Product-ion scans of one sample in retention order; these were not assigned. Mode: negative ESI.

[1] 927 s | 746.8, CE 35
254.2 (16), 254.6 (46), 255.5 (15), 280.7 (44), 282.8 (78), 300.6 (18), 304.5 (20), 326.3 (16), 327.4 (15), 410.3 (40), 420.4 (22), 430.3 (17), 478.2 (36), 482.5 (23), 522.6 (48), 542.5 (17), 560.6 (25), 562.5 (32), 565.7 (20), 566.6 (32), 582.5 (45), 622.6 (19), 626.7 (35), 646.6 (24), 666.6 (25), 706.7 (31), 726.7 (42), 746.6 (100)

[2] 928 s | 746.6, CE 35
254.7 (99), 282.9 (18), 298.4 (19), 300.5 (12), 314.5 (12), 320.5 (13), 334.6 (16), 400.5 (12), 418.4 (10), 430.4 (15), 474.3 (12), 478.3 (29), 481.1 (20), 489.9 (16), 496.6 (11), 520.6 (14), 538.6 (16), 544.8 (14), 578.7 (18), 580.3 (12), 582.5 (20), 622.7 (12), 646.7 (37), 666.6 (26), 686.8 (14), 706.6 (18), 726.8 (39), 746.5 (100)

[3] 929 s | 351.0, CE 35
132.1 (5), 161.5 (7), 202.4 (10), 206.7 (8), 214.5 (13), 216.2 (7), 226.3 (46), 236.2 (7), 242.4 (7), 244.2 (4), 246.3 (31), 248.3 (13), 249.4 (10), 250.3 (11), 264.0 (3), 266.4 (16), 270.4 (7), 274.7 (3), 282.5 (11), 286.4 (10), 290.4 (32), 302.3 (22), 304.7 (23), 306.4 (13), 310.4 (100), 312.1 (6), 330.5 (93), 331.1 (8)

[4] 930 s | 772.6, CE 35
254.6 (11), 280.6 (94), 282.7 (38), 308.8 (89), 309.8 (11), 338.4 (14), 354.7 (24), 368.6 (15), 412.6 (15), 418.3 (16), 433.7 (29), 461.9 (23), 488.5 (16), 498.6 (14), 500.5 (16), 507.7 (37), 514.5 (14), 532.5 (13), 542.6 (27), 546.4 (15), 568.7 (14), 580.7 (14), 592.8 (16), 608.8 (29), 672.6 (23), 732.8 (27), 772.3 (100), 772.7 (29)

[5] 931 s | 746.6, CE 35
254.6 (100), 256.6 (13), 282.7 (33), 297.4 (25), 340.5 (12), 358.4 (17), 360.2 (19), 364.4 (10), 375.6 (31), 386.7 (17), 408.4 (21), 419.5 (16), 443.9 (15), 451.0 (11), 454.7 (10), 470.6 (11), 474.5 (11), 500.4 (16), 502.6 (21), 506.5 (10), 507.8 (18), 522.7 (13), 550.4 (18), 582.7 (14), 646.7 (12), 686.6 (20), 726.7 (27), 746.6 (47)

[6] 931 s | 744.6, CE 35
254.6 (47), 255.3 (5), 280.6 (100), 308.4 (9), 324.7 (16), 342.3 (7), 352.5 (6), 402.4 (5), 410.2 (7), 426.4 (6), 431.4 (6), 434.5 (7), 436.4 (9), 456.4 (5), 460.4 (16), 479.7 (17), 494.0 (6), 518.4 (6), 524.6 (5), 530.4 (6), 540.4 (19), 598.5 (19), 604.4 (8), 644.7 (5), 664.7 (6), 684.7 (8), 704.4 (19), 744.6 (45)

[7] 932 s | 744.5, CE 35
254.5 (100), 280.4 (98), 282.1 (51), 282.7 (34), 310.6 (17), 356.6 (10), 397.6 (14), 411.2 (5), 423.4 (5), 428.4 (5), 430.3 (27), 434.5 (20), 461.7 (14), 464.6 (20), 478.3 (3), 479.7 (12), 484.5 (25), 500.6 (10), 512.5 (17), 533.3 (3), 575.5 (7), 624.4 (10), 684.9 (25), 704.6 (22), 744.1 (46)

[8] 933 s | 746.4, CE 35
254.7 (100), 255.4 (12), 281.9 (8), 282.7 (42), 342.4 (8), 372.4 (33), 382.5 (10), 386.4 (11), 398.4 (9), 407.8 (18), 417.5 (18), 421.2 (12), 426.2 (13), 439.7 (10), 451.5 (12), 453.4 (10), 458.5 (10), 507.6 (17), 509.5 (33), 512.5 (18), 520.5 (14), 522.5 (17), 535.5 (12), 540.6 (14), 581.7 (10), 620.4 (10), 706.7 (30), 746.0 (88)

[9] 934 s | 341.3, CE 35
154.4 (12), 196.5 (44), 216.4 (11), 236.3 (6), 238.4 (100), 256.4 (4), 280.5 (46), 294.4 (4), 298.5 (4), 300.4 (11), 320.4 (17)

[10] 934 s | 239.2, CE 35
104.4 (5), 134.3 (19), 150.5 (7), 154.3 (68), 156.3 (18), 158.1 (8), 170.4 (24), 174.4 (18), 178.6 (17), 190.7 (11), 194.3 (100), 195.3 (16), 196.4 (45), 197.1 (4), 198.4 (29), 218.3 (47), 222.4 (7)

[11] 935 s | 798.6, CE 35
300.5 (4), 308.6 (5), 332.5 (4), 334.8 (12), 344.4 (5), 374.5 (4), 400.6 (7), 420.4 (4), 424.5 (4), 432.6 (4), 452.6 (4), 454.4 (4), 476.5 (5), 480.6 (4), 487.9 (6), 496.5 (4), 514.4 (8), 530.6 (4), 533.6 (9), 534.6 (6), 550.6 (5), 590.6 (5), 594.5 (7), 612.6 (4), 630.6 (7), 658.7 (5), 718.9 (4), 798.5 (100)

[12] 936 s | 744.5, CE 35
252.5 (7), 254.2 (7), 254.8 (40), 280.5 (100), 281.7 (8), 282.6 (24), 308.8 (23), 327.6 (12), 369.8 (9), 372.1 (6), 391.4 (6), 436.5 (6), 442.7 (9), 449.7 (8), 457.2 (8), 479.8 (6), 480.4 (25), 500.6 (5), 505.8 (8), 520.5 (9), 552.4 (5), 596.6 (12), 704.6 (7), 744.4 (86)

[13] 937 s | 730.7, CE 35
254.7 (14), 320.2 (19), 336.7 (9), 344.4 (21), 358.2 (17), 364.8 (9), 372.3 (12), 384.4 (13), 388.6 (8), 400.6 (18), 402.8 (35), 416.7 (11), 422.4 (12), 428.5 (14), 450.4 (17), 462.6 (16), 466.5 (12), 474.0 (9), 486.7 (42), 491.8 (80), 516.7 (29), 526.4 (11), 528.2 (13), 630.6 (18), 650.8 (13), 670.5 (15), 710.7 (19), 730.7 (100)

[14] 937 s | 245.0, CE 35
104.1 (5), 118.1 (8), 124.4 (6), 130.3 (12), 138.4 (16), 140.4 (14), 156.5 (18), 176.0 (10), 178.2 (18), 180.3 (69), 180.7 (34), 182.6 (20), 184.5 (6), 185.0 (5), 186.5 (5), 196.2 (18), 198.5 (4), 204.3 (100), 216.4 (37), 224.3 (81), 225.0 (3), 245.1 (6)

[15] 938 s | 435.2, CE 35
204.6 (9), 214.9 (9), 290.3 (10), 301.0 (9), 304.3 (11), 306.4 (27), 308.4 (25), 310.4 (55), 314.6 (24), 316.2 (9), 318.3 (11), 326.3 (32), 328.4 (18), 330.4 (62), 334.5 (68), 336.6 (21), 342.3 (9), 346.5 (35), 348.4 (16), 350.5 (14), 354.4 (44), 374.4 (84), 375.5 (13), 390.4 (12), 394.4 (100), 406.3 (10), 414.4 (66), 416.2 (28)

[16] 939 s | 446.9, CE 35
164.3 (11), 256.4 (26), 274.5 (12), 282.3 (26), 298.4 (22), 300.5 (19), 302.4 (52), 306.4 (15), 314.4 (24), 316.4 (39), 318.4 (39), 320.2 (18), 322.4 (90), 326.2 (22), 338.6 (11), 340.4 (21), 341.7 (17), 342.5 (24), 344.1 (12), 346.4 (89), 358.4 (51), 360.0 (22), 366.4 (52), 380.6 (12), 386.4 (80), 400.6 (45), 406.3 (100), 426.5 (74)

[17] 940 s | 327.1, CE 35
158.4 (9), 178.3 (10), 180.4 (8), 182.4 (24), 186.4 (6), 194.1 (9), 198.4 (18), 202.3 (6), 203.8 (5), 210.4 (7), 222.1 (8), 222.6 (5), 226.1 (10), 238.4 (20), 240.5 (8), 242.3 (48), 246.4 (15), 262.2 (6), 266.4 (25), 267.1 (8), 268.5 (5), 278.3 (9), 280.7 (15), 286.4 (43), 298.3 (16), 306.4 (100), 307.3 (6), 308.7 (5)

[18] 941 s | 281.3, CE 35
144.3 (8), 148.3 (9), 156.2 (17), 172.4 (8), 176.5 (23), 186.3 (13), 192.6 (11), 194.2 (6), 196.3 (47), 200.4 (13), 204.0 (4), 204.8 (12), 217.4 (8), 220.4 (100), 232.4 (18), 238.7 (11), 240.4 (35), 241.4 (9), 260.4 (65)

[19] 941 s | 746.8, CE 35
254.6 (28), 304.5 (12), 332.4 (26), 336.4 (18), 366.3 (16), 390.5 (22), 400.2 (26), 410.6 (21), 414.3 (24), 420.4 (24), 434.3 (12), 435.5 (39), 454.4 (28), 462.4 (12), 470.4 (15), 482.5 (18), 492.5 (17), 502.5 (39), 522.7 (29), 546.5 (57), 560.6 (21), 586.6 (30), 602.6 (17), 626.4 (17), 646.5 (17), 706.8 (62), 728.6 (24), 746.6 (100)

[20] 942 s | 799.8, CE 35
309.6 (41), 311.6 (43), 327.9 (24), 366.4 (16), 373.5 (13), 377.2 (12), 401.7 (41), 405.3 (18), 426.3 (12), 442.4 (16), 446.4 (18), 447.4 (26), 448.7 (12), 464.2 (20), 485.5 (22), 507.6 (26), 511.4 (34), 513.4 (28), 546.6 (18), 553.4 (20), 555.6 (13), 564.4 (13), 593.5 (28), 671.4 (16), 695.7 (26), 699.8 (24), 739.6 (28), 779.7 (100)

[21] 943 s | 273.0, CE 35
116.2 (18), 142.3 (12), 143.0 (3), 148.1 (12), 166.2 (10), 168.3 (58), 170.1 (5), 182.3 (9), 184.5 (10), 186.5 (15), 188.4 (26), 189.8 (8), 192.4 (16), 204.3 (38), 208.4 (20), 209.8 (5), 212.3 (26), 226.5 (24), 228.5 (27), 229.0 (11), 232.3 (100), 252.5 (67), 273.2 (3)

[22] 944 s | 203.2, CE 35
108.4 (6), 110.5 (7), 116.3 (40), 118.2 (5), 126.4 (6), 134.0 (4), 136.3 (9), 138.3 (5), 139.1 (9), 142.4 (5), 144.4 (6), 154.2 (38), 154.9 (6), 156.4 (9), 159.4 (13), 159.9 (7), 162.2 (5), 174.4 (10), 182.4 (100), 184.2 (28)

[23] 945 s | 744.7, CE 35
254.5 (26), 280.7 (100), 281.5 (10), 282.5 (28), 347.5 (4), 374.5 (6), 383.5 (6), 392.4 (24), 414.4 (16), 426.3 (5), 429.3 (5), 452.5 (8), 469.5 (6), 474.5 (8), 484.3 (7), 492.3 (6), 500.4 (5), 505.7 (4), 520.5 (5), 526.6 (7), 538.6 (5), 540.5 (7), 596.6 (5), 600.5 (5), 644.5 (6), 664.6 (5), 684.4 (5), 744.4 (28)

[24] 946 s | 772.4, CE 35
280.6 (45), 282.6 (9), 308.6 (100), 354.7 (3), 374.7 (3), 414.3 (3), 452.2 (11), 461.6 (3), 462.4 (6), 470.2 (14), 483.3 (5), 504.6 (7), 505.7 (7), 507.5 (32), 509.8 (52), 553.7 (6), 562.5 (6), 587.5 (5), 608.6 (14), 731.7 (6), 772.3 (82)

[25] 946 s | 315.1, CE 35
116.3 (36), 158.4 (17), 160.5 (18), 162.5 (30), 164.1 (9), 166.2 (8), 170.5 (36), 178.1 (25), 182.4 (23), 183.0 (9), 184.6 (33), 190.5 (36), 208.0 (6), 210.2 (77), 226.3 (41), 228.2 (42), 230.4 (32), 234.1 (25), 237.2 (6), 246.4 (17), 250.3 (33), 254.4 (97), 266.4 (50), 268.5 (55), 274.4 (82), 294.3 (100), 313.2 (23), 315.3 (33)

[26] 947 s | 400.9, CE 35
206.5 (10), 212.4 (10), 216.4 (22), 232.2 (11), 234.6 (11), 236.6 (12), 248.3 (15), 255.7 (8), 256.3 (16), 268.4 (12), 274.3 (9), 276.4 (14), 296.5 (11), 298.0 (11), 300.5 (60), 310.3 (9), 312.5 (26), 314.3 (14), 316.4 (100), 320.3 (58), 334.6 (12), 336.3 (18), 340.4 (79), 354.5 (12), 356.4 (15), 358.5 (33), 360.4 (95), 380.4 (75)

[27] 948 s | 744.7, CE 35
254.5 (49), 280.5 (100), 282.7 (54), 320.5 (20), 334.6 (17), 342.5 (12), 358.4 (10), 382.3 (35), 388.5 (28), 389.2 (12), 414.5 (14), 426.4 (33), 431.7 (10), 444.6 (17), 446.4 (10), 458.4 (10), 466.7 (25), 474.7 (14), 479.8 (33), 490.4 (13), 505.8 (14), 520.5 (25), 540.5 (16), 556.5 (22), 558.6 (39), 635.3 (18), 724.6 (19), 744.4 (28)

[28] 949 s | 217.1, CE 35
110.4 (20), 128.4 (22), 132.4 (9), 138.2 (9), 146.4 (14), 148.2 (91), 152.5 (63), 156.2 (76), 157.0 (33), 158.3 (11), 160.4 (10), 170.0 (14), 173.3 (21), 176.3 (43), 196.4 (100), 197.2 (16), 198.2 (14), 201.4 (14), 217.2 (67)

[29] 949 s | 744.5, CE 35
254.7 (62), 280.6 (100), 281.6 (12), 282.6 (11), 300.6 (8), 308.7 (16), 330.4 (5), 336.1 (5), 337.5 (6), 363.6 (12), 369.5 (5), 370.4 (7), 386.1 (8), 388.4 (7), 392.4 (9), 451.0 (12), 478.5 (12), 479.7 (31), 489.4 (7), 496.6 (18), 505.5 (5), 505.9 (5), 578.5 (7), 624.5 (8), 644.6 (9), 660.6 (5), 684.8 (6), 744.2 (34)

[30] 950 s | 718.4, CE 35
254.5 (100), 316.5 (5), 326.4 (5), 342.5 (5), 374.5 (5), 388.4 (7), 422.5 (9), 427.2 (3), 433.3 (5), 451.3 (6), 461.6 (4), 479.8 (24), 491.6 (5), 494.4 (19), 496.3 (5), 497.4 (8), 507.7 (4), 534.5 (8), 554.7 (11), 574.6 (4), 637.7 (4), 638.6 (5), 657.5 (12), 658.7 (7), 697.7 (5), 698.6 (6), 718.1 (28), 718.6 (19)

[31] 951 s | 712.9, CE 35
320.6 (25), 322.5 (25), 338.2 (34), 378.2 (24), 384.4 (31), 422.4 (23), 429.6 (28), 440.5 (38), 448.5 (23), 462.4 (26), 468.1 (28), 472.4 (29), 480.3 (45), 488.5 (23), 506.4 (25), 516.6 (29), 528.4 (35), 530.6 (25), 548.6 (38), 564.5 (24), 568.7 (31), 588.5 (36), 612.5 (24), 632.7 (47), 652.7 (26), 672.5 (34), 692.6 (51), 712.7 (100)

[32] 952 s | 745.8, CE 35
254.4 (12), 281.5 (34), 282.5 (15), 300.3 (25), 308.7 (18), 312.6 (22), 399.3 (10), 405.2 (8), 432.1 (8), 438.4 (9), 439.5 (8), 453.4 (8), 469.6 (8), 479.9 (14), 481.5 (40), 499.6 (12), 507.7 (18), 510.4 (14), 535.6 (13), 539.6 (10), 556.4 (10), 557.6 (12), 581.6 (9), 621.5 (13), 625.7 (35), 665.6 (16), 685.7 (23), 745.8 (100)

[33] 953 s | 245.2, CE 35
128.4 (5), 146.1 (7), 156.5 (11), 164.3 (7), 172.6 (5), 176.4 (21), 178.3 (11), 180.3 (100), 182.3 (6), 184.4 (32), 194.4 (5), 198.4 (15), 200.4 (12), 204.3 (86), 216.5 (14), 224.3 (57), 224.8 (3), 229.6 (7)

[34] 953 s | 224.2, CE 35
135.4 (39), 137.1 (11), 138.3 (100), 155.3 (38), 159.2 (27), 163.4 (41), 175.9 (18), 176.5 (11), 177.2 (4), 178.9 (14), 179.5 (30), 183.3 (45), 196.6 (12), 203.3 (64), 206.1 (27), 208.6 (79), 224.3 (11)

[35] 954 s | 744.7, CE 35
254.5 (79), 254.9 (20), 280.6 (100), 282.6 (17), 298.3 (12), 328.3 (13), 356.6 (12), 368.4 (23), 416.6 (12), 420.5 (18), 452.4 (15), 472.4 (18), 474.5 (27), 478.3 (36), 479.7 (27), 480.4 (28), 492.3 (19), 500.5 (19), 514.5 (12), 560.5 (19), 580.6 (12), 588.6 (25), 620.5 (15), 664.7 (35), 666.4 (35), 684.7 (42), 724.6 (82), 744.7 (90)

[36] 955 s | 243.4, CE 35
128.5 (11), 152.3 (15), 156.3 (20), 158.4 (53), 170.5 (10), 178.2 (19), 180.5 (63), 181.4 (67), 182.3 (22), 183.3 (12), 196.4 (12), 198.5 (28), 201.4 (10), 201.8 (35), 202.4 (12), 222.5 (56), 243.3 (100)

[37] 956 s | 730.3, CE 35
254.7 (100), 302.3 (13), 310.9 (12), 332.6 (16), 351.1 (24), 355.3 (14), 365.6 (13), 381.4 (13), 393.6 (19), 402.5 (21), 404.7 (23), 413.4 (13), 420.6 (12), 423.6 (15), 429.6 (15), 432.4 (13), 439.2 (12), 449.8 (14), 473.8 (70), 483.6 (12), 485.6 (15), 491.9 (77), 525.5 (20), 650.5 (13), 669.7 (25), 690.3 (23), 709.9 (25), 730.3 (42)

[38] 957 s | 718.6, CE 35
254.6 (100), 321.4 (14), 346.3 (20), 354.8 (14), 394.2 (19), 398.4 (44), 404.7 (15), 408.2 (15), 414.4 (24), 426.6 (18), 436.7 (46), 446.4 (15), 456.3 (15), 466.3 (14), 479.9 (15), 480.5 (14), 482.4 (16), 494.5 (25), 498.6 (23), 514.5 (25), 534.6 (40), 574.6 (34), 598.5 (27), 630.4 (15), 638.5 (25), 658.6 (28), 698.6 (68), 718.6 (98)

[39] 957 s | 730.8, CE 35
254.8 (12), 330.9 (28), 344.6 (12), 388.4 (11), 402.6 (22), 409.3 (16), 414.3 (19), 422.3 (30), 460.6 (13), 462.4 (19), 466.5 (23), 472.4 (18), 473.7 (16), 484.4 (19), 490.5 (19), 491.7 (36), 506.7 (16), 526.5 (36), 530.3 (18), 546.5 (25), 562.6 (14), 570.6 (17), 582.5 (30), 610.6 (28), 670.6 (16), 710.7 (24), 712.9 (12), 730.7 (100)

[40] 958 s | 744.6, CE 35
254.7 (47), 280.6 (100), 281.8 (11), 282.8 (17), 308.6 (16), 326.4 (14), 344.3 (10), 346.2 (15), 352.6 (10), 416.2 (19), 425.6 (16), 456.5 (11), 464.7 (10), 479.8 (42), 494.5 (17), 496.5 (14), 505.9 (15), 516.4 (13), 529.8 (24), 540.6 (23), 560.5 (12), 580.5 (11), 582.5 (21), 644.5 (10), 684.5 (20), 704.7 (11), 724.6 (16), 744.5 (72)

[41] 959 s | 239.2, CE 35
104.6 (6), 134.1 (4), 136.4 (5), 141.9 (4), 152.6 (6), 154.3 (53), 155.4 (5), 170.3 (13), 174.2 (6), 178.3 (10), 179.4 (8), 181.1 (3), 194.5 (100), 195.3 (12), 196.5 (35), 198.5 (15), 210.4 (7), 218.5 (36), 223.6 (3)

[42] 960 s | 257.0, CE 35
154.3 (100), 168.4 (5), 172.4 (6), 188.5 (3), 196.3 (80), 212.5 (4), 216.5 (8), 228.5 (3), 236.3 (12), 238.4 (18)

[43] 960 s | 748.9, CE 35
302.6 (45), 321.3 (32), 328.8 (55), 338.5 (65), 374.4 (38), 392.3 (38), 410.3 (58), 420.6 (48), 432.7 (45), 436.3 (58), 450.7 (52), 458.4 (90), 459.3 (32), 468.3 (32), 500.5 (60), 502.4 (58), 504.4 (38), 512.4 (40), 516.5 (40), 542.5 (55), 562.6 (43), 588.5 (45), 602.6 (80), 628.6 (100), 648.5 (45), 668.5 (50), 728.8 (50), 748.8 (52)

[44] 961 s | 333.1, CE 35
112.2 (7), 116.1 (5), 160.9 (4), 180.7 (8), 188.5 (6), 196.4 (8), 202.4 (9), 208.4 (44), 210.1 (5), 220.2 (5), 228.5 (16), 230.4 (6), 232.4 (7), 244.4 (10), 248.2 (5), 252.4 (6), 264.4 (6), 266.4 (6), 272.3 (31), 284.2 (9), 292.4 (32), 304.3 (19), 312.3 (100), 313.8 (7), 333.4 (15)

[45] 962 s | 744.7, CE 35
254.6 (47), 280.5 (100), 282.6 (47), 358.4 (17), 380.4 (17), 408.3 (39), 414.5 (15), 442.5 (20), 472.4 (23), 474.6 (18), 479.6 (28), 491.6 (23), 496.6 (20), 498.4 (27), 500.3 (15), 505.6 (15), 512.4 (14), 516.6 (14), 526.7 (12), 540.4 (17), 544.8 (23), 584.5 (27), 606.5 (28), 644.6 (15), 664.7 (23), 684.7 (25), 724.8 (30), 744.7 (74)

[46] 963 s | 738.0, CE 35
323.4 (15), 335.4 (22), 337.5 (11), 359.4 (11), 368.4 (15), 373.4 (14), 420.9 (18), 460.5 (15), 464.5 (12), 465.4 (24), 473.5 (24), 489.6 (14), 508.3 (14), 509.5 (12), 529.5 (12), 531.7 (13), 549.7 (12), 555.8 (20), 571.5 (18), 573.5 (13), 593.7 (19), 617.6 (22), 637.6 (37), 657.7 (15), 677.6 (31), 697.8 (26), 717.7 (16), 737.8 (100)

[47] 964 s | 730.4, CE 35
254.7 (60), 280.6 (12), 298.4 (12), 314.4 (12), 329.2 (10), 350.5 (12), 356.4 (10), 376.4 (16), 394.4 (24), 398.4 (15), 402.6 (21), 437.4 (21), 439.3 (10), 454.5 (17), 469.1 (17), 472.4 (10), 473.9 (26), 491.8 (83), 532.5 (10), 549.7 (9), 550.5 (23), 566.6 (12), 610.6 (32), 630.6 (22), 649.8 (12), 690.7 (25), 710.7 (10), 730.3 (100)

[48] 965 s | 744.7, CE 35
254.7 (58), 280.6 (72), 338.5 (15), 360.3 (26), 370.3 (12), 380.4 (18), 407.4 (36), 410.5 (13), 440.6 (21), 458.3 (15), 464.6 (16), 479.8 (14), 490.6 (16), 492.2 (13), 500.4 (27), 518.6 (18), 526.7 (15), 540.6 (19), 557.8 (18), 560.6 (18), 598.6 (15), 600.6 (42), 604.6 (13), 616.7 (15), 684.7 (23), 704.6 (13), 724.6 (20), 744.6 (100)

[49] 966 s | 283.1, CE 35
142.7 (8), 148.2 (40), 154.3 (8), 156.7 (24), 158.5 (30), 170.4 (26), 176.4 (25), 178.4 (21), 178.9 (4), 198.4 (28), 202.4 (13), 204.3 (6), 210.4 (7), 214.3 (69), 216.1 (29), 220.6 (16), 222.3 (36), 222.9 (5), 236.5 (7), 238.5 (9), 242.3 (51), 254.1 (17), 262.3 (100), 264.2 (4)

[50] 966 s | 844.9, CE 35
343.3 (12), 354.6 (9), 362.5 (15), 392.5 (14), 418.2 (11), 434.3 (15), 440.3 (12), 443.8 (19), 474.5 (36), 488.6 (22), 494.9 (12), 548.5 (26), 558.6 (40), 560.3 (16), 580.6 (12), 583.9 (14), 588.8 (21), 589.5 (13), 600.6 (11), 603.6 (11), 644.9 (12), 656.6 (16), 660.6 (13), 680.9 (25), 764.7 (18), 785.5 (28), 824.6 (41), 844.6 (100)

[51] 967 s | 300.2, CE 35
143.0 (5), 154.2 (22), 155.4 (20), 196.4 (28), 197.3 (85), 198.2 (5), 219.4 (4), 238.5 (19), 239.4 (100), 259.4 (5), 279.3 (3), 281.3 (4)

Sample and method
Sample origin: Mus musculus
Acquired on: ABI Sciex 5500 QTrap
Material: embryonic eye lens
Method: EMS with IDA, negative mode, C18
Time: embryonic day 18.5
Genotype: Gpx4 knockout
This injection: sample source: Eye lens tissue; chromatography: Reversed phase; Thermo Accucore C18 (100 x 4.6mm, 2um)
Dataset: Deficiency in glutathione peroxidase 4 (GPX4) results in abnormal lens development and newborn cataract
